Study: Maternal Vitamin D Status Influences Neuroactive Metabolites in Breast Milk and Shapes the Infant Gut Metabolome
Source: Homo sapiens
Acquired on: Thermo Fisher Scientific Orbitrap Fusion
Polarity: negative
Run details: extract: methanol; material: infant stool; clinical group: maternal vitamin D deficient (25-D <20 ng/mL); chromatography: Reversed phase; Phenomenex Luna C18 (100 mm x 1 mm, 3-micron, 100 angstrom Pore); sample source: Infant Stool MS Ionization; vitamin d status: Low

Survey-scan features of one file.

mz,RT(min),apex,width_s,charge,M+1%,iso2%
117.9286,23.13,5.3e4,4,1,12,-
362.9827,23.13,3.1e4,16,-,-,-
129.0557,23.17,5.3e4,8,-,-,-
496.3361,23.18,2.3e4,10,1,13,-
112.9855,23.20,8.2e4,8,-,-,-
417.1586,23.20,3.8e4,20,-,-,-
585.2714,23.20,3.6e4,12,-,-,-
381.1374,23.20,3.5e4,20,-,-,-
117.9286,23.20,5.5e4,6,-,-,-
145.0506,23.21,3.1e4,17,-,-,-
112.9855,23.22,7.3e4,2,-,-,-
115.9206,23.22,4.9e4,3,-,-,-
129.0557,23.24,4.8e4,4,-,-,-
390.0943,23.24,4.6e4,21,-,-,-
144.9234,23.25,5.8e4,6,-,-,-
100.9335,23.25,3.6e4,16,-,-,-
117.0192,23.26,4.7e4,5,-,-,-
362.9830,23.26,2.4e4,8,-,-,-
362.9563,23.27,2.2e4,3,-,-,-
425.1637,23.28,2.6e4,22,1,30,-
115.9206,23.29,4.4e4,3,-,-,-
533.2955,23.29,2.7e4,36,-,-,-
431.2107,23.30,4.3e4,20,1,25,-
588.2903,23.30,2.1e4,9,1,27,-
112.9855,23.30,7.5e4,7,-,-,-
587.2871,23.32,5.7e4,9,-,-,-
115.9206,23.32,5.0e4,2,-,-,-
554.3458,23.32,5.0e4,9,1,30,-
117.9286,23.33,5.2e4,5,-,-,-
533.3061,23.33,3.8e4,34,-,-,-
115.9206,23.36,4.4e4,2,-,-,-
362.9829,23.36,2.6e4,12,-,-,-
362.9555,23.37,2.5e4,9,-,-,-
112.9855,23.38,6.4e4,2,-,-,-
129.0557,23.38,5.3e4,11,-,-,-
115.9206,23.38,4.3e4,2,-,-,-
145.0506,23.38,2.8e4,24,-,-,-
397.1681,23.42,5.4e4,14,1,23,10
117.9286,23.42,5.2e4,4,-,-,-
333.2199,23.43,7.6e4,10,-,-,-
442.1658,23.43,4.1e4,13,-,-,-
445.1737,23.43,3.3e4,10,-,-,-
617.4765,23.43,2.9e4,9,-,-,-
335.2170,23.43,2.7e4,10,-,-,-
117.9286,23.48,5.3e4,4,-,-,-
362.9828,23.49,3.1e4,26,-,-,-
144.0666,23.50,4.8e4,22,-,-,-
537.3433,23.50,2.6e4,10,1,37,-
366.2645,23.50,2.1e4,10,-,-,-
129.0557,23.51,4.9e4,7,-,-,-
117.0192,23.51,4.7e4,3,-,-,-
362.9556,23.51,2.6e4,6,-,-,-
115.9206,23.54,4.7e4,4,-,-,-
117.0192,23.54,4.5e4,6,-,-,-
117.9286,23.55,5.5e4,8,-,-,-
112.9855,23.56,7.4e4,12,-,-,-
115.9206,23.57,5.4e4,4,-,-,-
129.0557,23.59,4.7e4,5,-,-,-
362.9560,23.59,2.7e4,10,-,-,-
285.2435,23.60,9.5e4,10,1,17,-
112.9855,23.62,7.6e4,2,-,-,-
513.2892,23.63,1.2e5,34,1,27,5
144.9234,23.63,6.1e4,16,-,-,-
541.2478,23.63,2.3e4,30,-,-,-
589.3027,23.63,8.8e4,9,1,36,10
430.3002,23.65,9.6e4,16,1,14,-
429.1950,23.65,7.1e4,29,-,-,-
117.9286,23.67,5.6e4,6,-,-,-
115.9206,23.69,5.7e4,8,-,-,-
117.0192,23.69,4.6e4,8,-,-,-
112.9855,23.70,7.5e4,7,-,-,-
100.9335,23.73,3.9e4,8,-,-,-
362.9556,23.73,2.4e4,10,-,-,-
445.1900,23.74,3.5e4,32,1,24,-
117.9286,23.77,5.0e4,3,-,-,-
112.9855,23.79,8.1e4,2,-,-,-
117.9286,23.79,5.7e4,2,-,-,-
129.0557,23.81,4.8e4,24,-,-,-
112.9855,23.82,7.5e4,2,-,-,-
115.9206,23.82,5.8e4,8,-,-,-
144.0666,23.82,4.2e4,9,1,9,-
293.1793,23.82,2.2e4,169,1,14,-
597.2714,23.83,2.1e4,9,-,-,-
117.0192,23.86,4.8e4,7,-,-,-
100.9335,23.86,4.2e4,4,-,-,-
174.9561,23.86,3.2e4,71,-,-,-
530.2876,23.88,2.3e4,40,-,-,-
112.9855,23.88,8.1e4,6,-,-,-
192.9288,23.88,3.2e4,57,-,-,-
362.9554,23.88,2.9e4,7,-,-,-
284.2231,23.88,2.2e4,10,-,-,-
487.2371,23.92,2.8e4,23,-,-,-
115.9206,23.93,6.0e4,7,-,-,-
265.1480,23.94,3.7e4,127,-,-,-
362.9828,23.96,2.9e4,35,-,-,-
516.3082,23.99,8.6e4,49,1,19,5
146.9233,23.99,2.1e4,6,-,-,-
112.9855,24.00,7.2e4,6,-,-,-
529.2841,24.00,6.8e4,43,-,-,-
391.2882,24.00,3.5e4,156,-,-,-
